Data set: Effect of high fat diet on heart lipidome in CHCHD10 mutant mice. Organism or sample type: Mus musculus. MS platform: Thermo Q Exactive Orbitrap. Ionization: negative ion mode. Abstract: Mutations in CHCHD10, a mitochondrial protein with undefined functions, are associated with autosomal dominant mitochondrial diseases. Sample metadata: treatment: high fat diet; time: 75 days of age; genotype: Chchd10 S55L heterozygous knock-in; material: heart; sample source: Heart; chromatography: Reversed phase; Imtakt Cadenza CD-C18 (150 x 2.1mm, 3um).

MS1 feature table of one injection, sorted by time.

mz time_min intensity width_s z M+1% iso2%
731.449 21.92 4.9e4 8 1 64 73
720.577 21.94 1.7e5 8 1 46 -
606.582 21.94 1.2e5 8 1 35 -
1028.771 21.96 1.8e5 10 1 72 -
902.688 21.96 5.2e4 10 1 52 -
846.659 21.98 3.7e5 10 1 53 42
746.594 21.98 3.1e5 8 1 47 13
862.711 21.98 2.9e5 11 1 29 -
924.677 21.98 2.4e5 8 1 57 17
632.597 21.98 1.9e5 8 1 46 -
757.465 21.98 8.7e4 12 1 61 58
792.587 21.98 8.5e4 8 1 64 -
793.442 21.98 6.1e4 12 1 45 89
879.701 21.98 5.6e4 10 - - -
827.638 22.00 6.6e4 12 - - -
717.714 22.00 5.2e4 22 1 55 -
705.577 22.02 2.0e5 7 1 41 -
751.569 22.02 8.1e4 7 1 70 -
873.711 22.04 4.3e5 12 1 45 -
890.699 22.04 1.4e5 10 - - -
941.702 22.04 6.9e4 14 1 64 -
1022.781 22.04 6.3e4 7 - - -
1004.771 22.06 9.1e4 10 - - -
1094.728 22.08 1.2e5 9 1 64 22
492.110 22.08 1.1e5 36 - - -
1077.736 22.08 9.5e4 9 1 67 25
754.658 22.08 8.0e4 9 1 43 -
1059.766 22.08 6.9e4 15 1 72 -
1123.782 22.10 2.4e5 9 1 68 32
602.893 22.10 1.7e5 29 - - -
1149.797 22.10 1.5e5 13 1 72 -
494.107 22.10 1.2e5 27 1 26 38
410.162 22.10 1.1e5 38 1 28 -
983.734 22.10 1.0e5 7 - - -
745.632 22.10 7.6e4 14 - - -
744.629 22.10 5.6e4 7 - - -
298.157 22.10 5.1e4 30 - - -
634.882 22.12 3.1e5 28 1 44 33
1193.799 22.12 2.2e5 12 1 76 29
633.886 22.12 1.4e5 28 - - -
